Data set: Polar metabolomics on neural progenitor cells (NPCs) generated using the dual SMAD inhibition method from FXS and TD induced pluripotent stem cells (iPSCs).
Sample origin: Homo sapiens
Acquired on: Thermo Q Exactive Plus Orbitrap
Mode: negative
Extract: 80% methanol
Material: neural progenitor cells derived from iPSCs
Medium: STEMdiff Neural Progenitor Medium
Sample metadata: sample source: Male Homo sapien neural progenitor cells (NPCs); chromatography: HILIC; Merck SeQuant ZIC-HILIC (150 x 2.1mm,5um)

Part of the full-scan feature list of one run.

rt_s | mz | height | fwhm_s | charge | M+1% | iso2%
911 | 176.057 | 4.3e5 | 23 | - | - | -
911 | 196.062 | 4.3e5 | 23 | - | - | -
911 | 162.078 | 4.2e5 | 23 | - | - | -
911 | 217.073 | 4.2e5 | 17 | - | - | -
911 | 203.093 | 4.2e5 | 23 | - | - | -
911 | 203.057 | 4.2e5 | 23 | - | - | -
911 | 89.013 | 4.1e5 | 23 | - | - | -
911 | 156.056 | 3.9e5 | 20 | - | - | -
911 | 115.014 | 3.9e5 | 32 | - | - | -
911 | 165.041 | 3.8e5 | 32 | - | - | -
911 | 168.041 | 3.8e5 | 32 | - | - | -
911 | 199.062 | 3.7e5 | 23 | - | - | -
911 | 126.030 | 3.6e5 | 23 | - | - | -
911 | 76.003 | 3.6e5 | 32 | - | - | -
911 | 190.061 | 3.6e5 | 17 | - | - | -
911 | 212.094 | 3.5e5 | 25 | - | - | -
911 | 118.003 | 3.5e5 | 9 | - | - | -
911 | 218.068 | 3.4e5 | 27 | - | - | -
911 | 172.051 | 3.4e5 | 30 | - | - | -
911 | 123.030 | 3.3e5 | 23 | - | - | -
911 | 182.056 | 3.3e5 | 17 | - | - | -
911 | 149.054 | 3.2e5 | 25 | - | - | -
911 | 153.030 | 3.2e5 | 33 | - | - | -
911 | 189.041 | 3.1e5 | 23 | - | - | -
911 | 143.035 | 3.0e5 | 10 | - | - | -
911 | 176.082 | 3.0e5 | 111 | - | - | -
911 | 76.987 | 3.0e5 | 23 | - | - | -
911 | 142.040 | 3.0e5 | 23 | - | - | -
911 | 155.045 | 2.9e5 | 32 | - | - | -
911 | 155.035 | 2.8e5 | 9 | - | - | -
911 | 207.088 | 2.8e5 | 32 | - | - | -
911 | 219.088 | 2.8e5 | 23 | - | - | -
911 | 180.041 | 2.8e5 | 13 | - | - | -
911 | 126.018 | 2.7e5 | 30 | - | - | -
911 | 148.062 | 2.6e5 | 22 | - | - | -
911 | 136.014 | 2.5e5 | 23 | - | - | -
911 | 212.057 | 2.4e5 | 23 | - | - | -
911 | 182.046 | 2.4e5 | 9 | - | - | -
911 | 117.045 | 2.4e5 | 23 | - | - | -
911 | 215.093 | 2.4e5 | 14 | - | - | -
911 | 192.077 | 2.3e5 | 12 | - | - | -
911 | 188.046 | 2.3e5 | 7 | - | - | -
911 | 217.084 | 2.3e5 | 12 | - | - | -
911 | 194.056 | 2.2e5 | 17 | - | - | -
911 | 115.029 | 2.2e5 | 12 | - | - | -
911 | 112.003 | 2.2e5 | 32 | - | - | -
911 | 216.052 | 2.1e5 | 16 | - | - | -
911 | 206.068 | 2.1e5 | 23 | - | - | -
911 | 218.104 | 2.1e5 | 23 | - | - | -
911 | 231.089 | 2.0e5 | 11 | - | - | -
911 | 144.019 | 2.0e5 | 23 | - | - | -
911 | 164.057 | 2.0e5 | 32 | - | - | -
911 | 168.077 | 1.9e5 | 84 | - | - | -
911 | 215.057 | 1.9e5 | 10 | - | - | -
911 | 269.116 | 1.9e5 | 14 | - | - | -
911 | 209.068 | 1.8e5 | 20 | - | - | -
911 | 85.003 | 1.8e5 | 7 | - | - | -
911 | 197.057 | 1.7e5 | 9 | - | - | -
911 | 176.065 | 1.6e5 | 36 | - | - | -
911 | 192.041 | 1.6e5 | 13 | - | - | -
911 | 165.066 | 1.5e5 | 30 | - | - | -
911 | 119.043 | 1.5e5 | 20 | - | - | -
911 | 92.013 | 1.5e5 | 20 | - | - | -
911 | 201.041 | 1.5e5 | 6 | - | - | -
911 | 160.070 | 1.5e5 | 20 | - | - | -
911 | 197.046 | 1.5e5 | 6 | - | - | -
911 | 186.067 | 1.5e5 | 20 | - | - | -
911 | 137.071 | 1.4e5 | 23 | - | - | -
911 | 154.025 | 1.4e5 | 14 | - | - | -
911 | 192.088 | 1.4e5 | 12 | - | - | -
911 | 152.082 | 1.3e5 | 29 | - | - | -
911 | 197.083 | 1.3e5 | 14 | - | - | -
911 | 103.029 | 1.3e5 | 6 | - | - | -
911 | 143.045 | 1.3e5 | 26 | - | - | -
911 | 171.030 | 1.2e5 | 14 | - | - | -
911 | 206.057 | 1.2e5 | 19 | - | - | -
911 | 163.025 | 1.2e5 | 12 | - | - | -
913 | 141.029 | 3.7e5 | 32 | - | - | -
913 | 242.068 | 1.8e5 | 20 | - | - | -
913 | 125.071 | 1.6e5 | 23 | - | - | -
913 | 226.110 | 1.3e5 | 16 | - | - | -
916 | 136.961 | 1.2e5 | 29 | - | - | -
916 | 130.050 | 1.2e5 | 16 | - | - | -
917 | 194.939 | 1.3e5 | 88 | - | - | -
920 | 121.059 | 1.7e5 | 10 | - | - | -
920 | 188.046 | 1.4e5 | 17 | - | - | -
920 | 165.030 | 1.2e5 | 9 | - | - | -
920 | 192.088 | 1.2e5 | 7 | - | - | -
921 | 117.020 | 4.7e5 | 9 | - | - | -
921 | 201.089 | 1.6e5 | 9 | - | - | -
924 | 113.023 | 1.4e5 | 35 | - | - | -
930 | 117.019 | 3.4e5 | 6 | - | - | -
934 | 406.903 | 3.0e5 | 130 | - | - | -
936 | 122.032 | 1.5e5 | 58 | - | - | -
937 | 117.019 | 2.7e5 | 9 | - | - | -
937 | 143.035 | 1.3e5 | 10 | - | - | -
944 | 138.066 | 7.8e5 | 23 | - | - | -
944 | 117.020 | 6.2e5 | 9 | - | - | -
944 | 72.992 | 3.0e5 | 10 | - | - | -
944 | 218.104 | 2.0e5 | 29 | - | - | -
